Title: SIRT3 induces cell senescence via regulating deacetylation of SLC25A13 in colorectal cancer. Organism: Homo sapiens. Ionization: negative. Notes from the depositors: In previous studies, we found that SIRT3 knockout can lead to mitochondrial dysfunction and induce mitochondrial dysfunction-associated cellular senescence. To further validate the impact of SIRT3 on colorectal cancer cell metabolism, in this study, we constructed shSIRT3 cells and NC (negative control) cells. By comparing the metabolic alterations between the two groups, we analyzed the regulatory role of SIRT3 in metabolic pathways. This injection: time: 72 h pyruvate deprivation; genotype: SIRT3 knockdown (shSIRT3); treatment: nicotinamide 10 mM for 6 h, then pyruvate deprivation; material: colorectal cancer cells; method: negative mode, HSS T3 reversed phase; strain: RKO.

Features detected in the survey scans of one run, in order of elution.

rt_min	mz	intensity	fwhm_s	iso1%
0.11	96.9582	8.5e5	10	-
0.11	251.8445	2.7e5	13	-
0.17	248.9205	3.5e5	34	-
0.19	216.8753	1.6e6	24	-
0.19	96.9677	1.1e6	17	-
0.19	129.0174	7.8e5	10	-
0.21	103.9183	1.8e6	33	-
0.21	187.9401	4.2e5	37	-
0.21	353.8467	3.7e5	18	-
0.21	168.8852	3.1e5	23	-
0.21	325.8525	2.2e5	18	-
0.21	298.8338	2.1e5	14	-
0.22	336.8572	1.6e6	18	10
0.22	308.8628	8.1e5	16	5
0.22	349.8658	4.6e5	24	14
0.22	195.9044	4.6e5	23	-
0.22	239.9021	4.3e5	32	-
0.22	321.8707	3.1e5	24	-
0.22	213.9151	2.7e5	23	-
0.24	100.0021	5.7e5	37	-
0.26	334.8621	2.0e5	20	-
0.26	453.7842	1.7e5	14	-
0.27	229.9358	2.2e5	35	-
0.29	90.9316	6.2e5	8	-
0.34	338.8574	8.4e5	26	-
0.34	96.9582	8.1e5	26	-
0.34	310.8633	3.1e5	25	-
0.34	355.8479	2.3e5	24	-
0.34	335.8603	2.2e5	29	-
0.36	101.0225	1.7e6	15	-
0.36	119.0331	4.3e5	41	-
0.37	127.0130	1.5e6	40	-
0.37	122.0228	1.2e6	30	-
0.37	91.0018	1.2e6	5	-
0.37	340.8525	2.5e5	28	-
0.41	116.9266	1.5e6	20	-
0.42	362.8738	6.0e5	37	26
0.47	228.9032	1.8e5	24	-
0.49	209.9174	4.2e5	24	-
0.49	148.9372	2.3e5	25	-
0.49	323.8710	1.6e5	26	-
0.51	226.9076	4.3e5	24	-
0.51	342.8530	1.7e5	21	-
0.51	247.8911	1.6e5	22	-
0.52	245.8934	9.6e5	25	-
0.52	194.9226	8.0e5	26	-
0.54	89.9238	4.8e5	24	-
0.54	350.8564	1.8e5	14	-
0.54	159.8850	1.7e5	26	-
0.55	192.9272	1.9e6	26	-
0.55	498.7820	2.9e5	29	-
0.55	326.8449	2.9e5	16	-
0.55	455.7847	2.4e5	19	-
0.55	241.9100	2.4e5	25	-
0.55	500.7825	2.1e5	17	-
0.55	91.9193	1.9e5	26	-
0.55	285.9073	1.7e5	21	-
0.57	309.8550	1.1e6	19	-
0.57	224.9198	1.1e6	23	-
0.57	90.9316	7.9e5	21	-
0.57	205.9343	4.6e5	25	-
0.57	259.8764	3.3e5	21	-
0.57	324.8572	3.1e5	16	-
0.57	369.8419	2.5e5	14	-
0.57	240.9006	2.2e5	32	-
0.57	278.8518	2.0e5	16	-
0.57	274.8577	1.8e5	20	-
0.57	163.9395	1.6e5	18	-
0.57	320.8629	1.6e5	18	-
0.57	211.9129	1.6e5	23	-
0.59	252.9150	1.4e6	23	-
0.59	352.8522	1.3e6	17	5
0.59	348.8577	5.7e5	20	-
0.59	311.8505	3.8e5	19	-
0.59	92.9271	3.1e5	27	-
0.59	146.9215	3.0e5	24	-
0.59	241.8910	2.4e5	21	-
0.59	124.8926	1.9e5	24	-
0.59	233.9454	1.9e5	16	-
0.61	101.0225	1.7e6	19	-
0.62	224.9073	1.3e6	32	-
0.62	242.8861	7.2e5	21	-
0.62	269.9053	2.1e5	20	-
0.64	321.8975	8.0e5	5	-
0.64	421.8345	4.5e5	4	-
0.64	323.8976	3.2e5	5	-
0.64	338.8876	3.1e5	4	-
0.64	211.9450	3.1e5	4	-
0.65	389.8849	2.1e6	4	25
0.65	148.9479	1.6e6	6	14
0.65	418.8874	1.4e6	4	-
0.65	420.8870	1.0e6	4	-
0.65	308.9037	7.0e5	5	-
0.65	317.9156	6.8e5	4	-
0.65	321.9101	6.2e5	4	-
0.65	292.8950	6.0e5	5	-
0.65	276.9126	5.6e5	4	-
0.65	160.8401	5.2e5	5	-
0.65	294.8786	5.1e5	4	-
0.65	203.0031	3.3e5	4	-
0.65	246.9569	2.9e5	4	-
0.65	273.9097	2.8e5	4	-
0.65	120.9529	2.5e5	4	-
0.65	244.8832	2.5e5	16	-
0.65	302.9122	2.5e5	4	-
0.65	296.8757	2.1e5	4	-
0.65	165.9380	1.8e5	4	-
0.65	356.1578	1.7e5	4	-
0.67	262.9289	1.6e6	4	-
0.67	156.9611	1.5e6	5	12
0.67	244.9626	1.3e6	3	-
0.67	102.9868	9.8e5	6	-
0.67	264.9262	8.7e5	4	-
0.67	403.9275	8.3e5	4	-
0.67	200.9512	5.2e5	4	-
0.67	128.9660	4.1e5	4	-
0.67	261.9528	3.8e5	4	-
0.67	276.9525	3.8e5	3	-
0.67	147.9720	1.9e5	4	-
0.69	132.8659	1.8e6	3	-
0.69	303.9109	6.1e5	5	-
0.70	295.9530	1.6e6	3	-
0.70	296.9493	1.4e6	4	-
0.70	200.9636	1.3e6	3	-
0.70	371.8993	1.0e6	3	-
0.70	396.8890	7.9e5	3	-
0.70	265.9494	7.6e5	3	-
0.70	462.8761	7.2e5	3	-
0.70	365.8863	6.8e5	3	-
0.70	636.8875	5.2e5	4	-
0.70	507.8736	4.8e5	4	-
0.70	704.8748	4.8e5	3	-
0.72	156.9736	1.8e6	4	-
0.72	333.9365	1.2e6	4	-
0.72	679.8785	1.2e6	3	59
0.72	401.9237	1.1e6	4	-
0.72	378.9131	8.8e5	4	-
0.72	446.9004	7.7e5	4	-
0.72	645.8845	7.5e5	3	-
0.72	358.9207	6.6e5	3	-
0.72	748.3666	6.1e5	3	79
0.72	763.8399	5.7e5	3	71
0.72	530.8632	5.2e5	4	-
0.72	653.8718	4.4e5	3	-
0.72	598.8503	3.9e5	4	-
0.72	854.8244	3.8e5	3	-
0.72	553.0206	2.2e5	3	-
0.73	382.9180	1.9e6	4	-
0.73	781.8593	1.8e6	3	24
0.73	713.8718	1.6e6	3	42
0.73	747.8659	1.6e6	3	30
0.73	815.8529	1.3e6	3	-
0.73	917.8334	1.2e6	3	-
0.73	721.8598	1.1e6	3	-
0.73	849.8467	1.0e6	3	-
0.73	789.8466	9.4e5	3	-
0.73	224.9614	9.1e5	4	-
0.73	755.8530	8.8e5	3	69
0.73	951.8276	8.7e5	3	-
0.73	1019.8143	8.7e5	3	-
0.73	891.8274	8.5e5	3	-
0.73	959.8154	8.4e5	3	-
0.73	883.8400	8.3e5	3	-
0.73	809.3331	7.7e5	3	-
0.73	687.8656	7.6e5	3	-
0.73	857.8330	7.6e5	3	-
0.73	967.8006	6.4e5	3	-
0.73	824.3413	6.4e5	3	71
0.73	380.9016	6.3e5	3	-
0.73	782.3611	5.8e5	3	73
0.73	993.8070	5.8e5	3	-
0.73	797.8331	5.7e5	3	-
0.73	816.3543	4.8e5	3	-
0.73	96.8353	4.4e5	5	-
0.73	714.3734	4.3e5	3	-
0.73	892.3284	3.7e5	3	-
0.73	680.3795	3.4e5	3	-
0.73	464.8766	2.7e5	4	-
0.73	142.9943	2.2e5	3	-
0.75	793.3584	2.1e6	3	117
0.75	759.3643	2.1e6	4	-
0.75	767.3525	2.0e6	4	-
0.75	801.3462	2.0e6	4	-
0.75	978.7984	1.9e6	4	-
0.75	620.8429	1.8e6	4	-
0.75	688.8295	1.8e6	4	-
0.75	827.3520	1.8e6	4	-
0.75	657.3840	1.6e6	4	-
0.75	450.9053	1.6e6	3	-
0.75	518.8922	1.6e6	4	-
0.75	835.3396	1.6e6	3	-
0.75	937.3209	1.5e6	3	-
0.75	824.8041	1.3e6	4	-
0.75	665.3721	1.2e6	4	-
0.75	925.8208	1.2e6	3	-
0.75	586.8795	1.1e6	3	-
0.75	654.8683	9.1e5	4	-
0.75	631.3784	8.5e5	3	-
0.75	416.8814	7.9e5	4	-
0.75	985.8196	6.8e5	3	-
0.75	578.8668	6.0e5	5	-
0.75	756.9818	5.7e5	3	-
0.75	1035.7897	5.0e5	3	-
0.75	831.8270	4.9e5	3	-
0.75	558.8854	4.5e5	4	-
0.75	621.0075	4.1e5	4	-
0.75	729.8464	4.0e5	3	-
0.75	88.0954	3.2e5	3	-
0.76	552.8558	1.5e6	4	-
0.76	484.8687	1.4e6	4	-
0.76	638.8623	1.2e6	4	-
0.76	196.9453	1.1e6	5	-
0.76	102.9545	7.3e5	7	-
0.76	960.7756	5.9e5	4	-
0.76	157.0099	5.9e5	6	-
0.76	952.7906	5.0e5	4	-
0.78	96.9582	1.8e6	4	-
0.78	112.9795	1.1e6	5	-
0.79	308.9149	1.7e6	6	-
0.81	250.8416	1.2e6	5	-
0.81	296.8470	1.1e6	3	-
0.81	414.7817	9.6e5	5	-
0.81	412.7849	9.2e5	5	-
0.82	172.9396	2.1e6	3	-
0.82	406.7714	2.0e6	3	-
0.82	236.8438	2.0e6	3	-
0.82	354.7582	2.0e6	3	-
0.82	118.9289	1.8e6	4	-
0.82	244.8756	1.5e6	3	-
0.82	366.7585	1.1e6	3	-
0.82	466.7273	1.0e6	3	-
0.82	252.8388	8.9e5	5	-
0.82	238.8617	8.8e5	5	-
0.82	92.8968	6.2e5	3	-
0.83	570.6179	2.1e6	3	-
0.83	179.0545	2.1e6	3	-
0.83	470.6749	2.0e6	3	-
0.83	350.7636	1.9e6	3	-
0.83	468.6775	1.9e6	3	-
0.83	340.7810	1.7e6	3	-
0.83	410.7194	1.7e6	3	-
0.83	512.6595	1.5e6	3	-
0.83	510.6625	1.5e6	3	-
0.83	456.6985	1.4e6	3	-
0.83	586.5914	1.4e6	3	-
0.83	568.6202	1.4e6	3	-
0.83	412.7167	1.4e6	3	-
0.83	572.6137	1.3e6	3	-
0.83	414.7336	1.1e6	3	-
0.83	398.7396	1.1e6	3	-
0.83	526.6360	1.1e6	3	-
0.83	528.6333	1.1e6	3	-
0.83	408.7227	1.0e6	4	-
0.83	472.6728	8.6e5	3	-
0.83	466.6809	8.6e5	3	-
0.83	428.7110	8.4e5	3	-
0.83	380.7387	5.9e5	3	-
0.83	524.6407	5.4e5	3	-
0.85	404.7321	2.1e6	5	-
0.85	470.6954	2.0e6	4	-
0.85	412.7370	2.0e6	4	-
0.85	446.6693	2.0e6	3	-
0.85	400.6906	2.0e6	3	-
0.85	460.6463	1.9e6	3	-
0.85	408.7431	1.9e6	4	-
0.85	388.7110	1.9e6	3	-
0.85	226.8149	1.8e6	5	-
0.85	382.7197	1.7e6	3	-
0.85	518.6044	1.7e6	3	-
0.85	458.6493	1.6e6	3	-
0.85	526.6571	1.6e6	3	-
0.85	288.7681	1.6e6	4	-
0.85	450.7076	1.6e6	3	-
0.85	402.6877	1.6e6	3	-
0.85	528.6541	1.5e6	3	-
0.85	224.8179	1.4e6	5	-
0.85	255.9280	1.3e6	6	-
0.85	426.7144	1.3e6	4	-
0.85	211.9693	1.2e6	5	-
0.85	486.6691	1.2e6	3	-
0.85	189.0032	1.0e6	3	-
0.85	542.6306	1.0e6	3	-
0.85	92.9295	1.0e6	3	-
0.85	508.6672	9.8e5	3	-
0.85	424.7172	9.4e5	4	-
0.85	466.7014	8.9e5	4	-
0.85	274.7911	8.7e5	3	-
0.85	472.6916	8.5e5	3	-
0.85	544.6279	8.0e5	3	-
0.85	472.7404	7.5e5	6	-
0.85	604.5838	7.4e5	3	-
0.85	373.8418	7.0e5	3	-
0.85	452.7551	7.0e5	9	-
0.85	300.7477	6.6e5	3	-
0.85	482.6755	6.6e5	3	-
0.85	92.9548	5.5e5	4	-
0.86	274.8385	2.0e6	9	-
0.86	346.7738	2.0e6	6	-
0.86	318.9365	1.7e6	3	-
0.86	181.9643	1.6e6	6	-
0.86	406.7292	1.6e6	4	-
0.86	288.8153	1.6e6	9	-
0.86	166.8588	1.5e6	4	-
0.86	344.7766	1.5e6	8	-
0.86	340.7351	1.4e6	4	-
0.86	286.8183	1.3e6	9	-
0.86	402.7349	1.3e6	4	-
0.86	168.8559	1.1e6	5	-
0.86	348.7711	1.1e6	4	-
0.86	191.9844	1.1e6	3	-
0.86	450.7586	9.8e5	5	-
0.86	257.9250	6.2e5	8	-
0.86	313.8866	5.4e5	4	-
0.88	183.0339	2.1e6	5	-
0.88	174.0441	2.0e6	3	-
0.88	272.0061	1.7e6	5	-
0.88	403.8548	1.4e6	3	-
0.88	176.0412	1.3e6	3	-
0.88	206.0656	1.2e6	3	-
0.88	242.0504	1.1e6	3	-
0.88	298.1132	1.0e6	3	-
0.88	448.7612	1.0e6	9	-
0.88	199.9659	9.6e5	7	-
0.89	309.0456	2.1e6	3	-
0.89	182.0209	1.8e6	3	-
0.89	129.0174	1.8e6	6	-
0.89	242.0786	1.8e6	4	-
0.89	383.9174	1.4e6	4	-
0.89	265.0196	1.3e6	4	-
0.89	419.8764	1.2e6	3	-
0.89	354.0708	1.2e6	5	-
0.89	294.0681	1.1e6	4	-
0.89	236.0763	1.0e6	3	-
0.89	220.0310	9.9e5	5	-
0.89	272.0530	9.4e5	4	-
0.89	261.1080	7.7e5	4	-
0.89	317.9280	7.2e5	3	-
0.89	162.0390	7.0e5	7	-
0.89	350.0298	4.8e5	6	-
0.90	527.9021	2.1e6	4	-
0.90	251.9878	1.9e6	6	-
0.90	189.0501	1.9e6	3	-
0.90	313.0430	1.8e6	7	-
0.90	401.9355	1.8e6	4	-
0.90	361.9178	1.7e6	4	-
0.90	259.9694	1.6e6	6	-
0.90	625.8789	1.6e6	3	-
0.90	303.9594	1.6e6	3	-
0.90	340.0400	1.6e6	4	-
0.90	523.8607	1.3e6	3	-
0.90	303.0004	1.3e6	6	-
0.90	459.8942	1.2e6	3	-
0.90	467.8991	1.2e6	3	-
0.90	221.9742	1.2e6	3	-
0.90	277.0317	1.1e6	4	-
0.90	252.8564	1.1e6	6	-
0.90	309.9672	1.1e6	3	-
0.90	334.0062	1.0e6	4	-
0.90	339.9357	1.0e6	4	-
0.90	243.0374	9.8e5	6	-
0.90	280.0345	9.6e5	5	-
0.90	267.0710	9.4e5	8	-
0.90	481.8762	8.8e5	3	-
0.90	585.8597	8.8e5	4	-
0.90	521.8944	8.4e5	3	-
0.90	96.9705	7.4e5	5	-
0.90	230.0057	7.3e5	4	-
0.90	525.8574	6.3e5	4	-
0.90	272.9536	6.0e5	4	-
0.90	96.9364	5.3e5	3	-
0.92	483.9383	1.5e6	4	-
0.92	210.0269	1.5e6	6	-
0.92	420.0060	1.1e6	4	-
0.92	476.9564	1.0e6	5	-
0.92	228.8594	9.9e5	8	-
0.92	237.9873	8.7e5	8	-
0.93	358.0530	2.1e6	15	-
0.93	367.1342	2.0e6	3	-
0.93	232.9010	1.8e6	6	-
0.93	396.8409	1.6e6	3	-
0.93	290.8599	1.6e6	7	-
0.93	346.0893	1.6e6	4	-
0.93	454.7996	1.6e6	4	-
0.93	352.8597	1.6e6	3	-
0.93	256.8752	1.6e6	4	-
0.93	554.8205	1.5e6	3	-
0.93	576.8025	1.3e6	3	-
0.93	110.9834	1.3e6	8	-
0.93	358.0064	1.3e6	6	-
0.93	252.0534	1.3e6	4	-
0.93	312.8595	1.2e6	4	-
0.93	126.9031	1.1e6	4	-
0.93	264.0713	1.1e6	3	-
0.93	98.9719	1.1e6	7	-
0.93	514.8022	1.1e6	3	-
0.93	394.7964	1.1e6	6	-
0.93	410.9223	1.1e6	7	-
0.93	410.8182	1.1e6	3	-
0.93	348.9223	1.1e6	7	-
0.93	398.0244	1.0e6	5	-
